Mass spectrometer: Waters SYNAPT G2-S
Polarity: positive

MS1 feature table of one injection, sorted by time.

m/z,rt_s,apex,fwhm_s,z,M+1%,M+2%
174.938,694,1.2e3,190,-,-,-
455.314,694,6.9e2,25,-,-,-
377.121,694,6.7e2,134,-,-,-
304.300,694,6.3e2,145,-,-,-
634.876,694,5.4e2,53,-,-,-
201.111,694,5.1e2,226,-,-,-
164.107,694,3.9e2,68,-,-,-
386.842,694,3.8e2,25,-,-,-
241.178,694,3.2e2,45,-,-,-
272.153,694,3.0e2,36,-,-,-
236.997,694,2.7e2,36,-,-,-
124.077,694,2.3e2,25,-,-,-
215.126,698,3.8e3,247,-,-,-
315.178,698,1.5e3,240,-,-,-
207.111,698,7.5e2,288,-,-,-
734.813,698,6.2e2,28,-,-,-
150.128,698,6.0e2,138,-,-,-
274.171,698,5.6e2,113,-,-,-
630.791,698,4.5e2,48,-,-,-
260.896,698,4.0e2,28,-,-,-
624.846,698,3.5e2,53,-,-,-
138.092,698,3.4e2,61,-,-,-
685.202,698,3.2e2,20,-,-,-
668.615,698,2.9e2,45,-,-,-
192.113,698,2.5e2,40,-,-,-
677.437,702,1.6e3,13,-,-,-
640.442,702,1.3e3,12,-,-,-
110.072,702,7.7e2,240,-,-,-
637.964,702,6.5e2,20,-,-,-
598.834,702,6.1e2,96,-,-,-
803.654,702,2.3e2,25,-,-,-
125.091,707,1.1e3,191,-,-,-
215.089,707,8.3e2,218,-,-,-
449.199,707,5.3e2,165,-,-,-
259.116,707,4.4e2,155,-,-,-
259.154,707,4.0e2,118,-,-,-
556.859,707,3.8e2,52,-,-,-
463.875,707,3.7e2,68,-,-,-
388.393,707,3.3e2,73,-,-,-
208.145,707,3.0e2,53,-,-,-
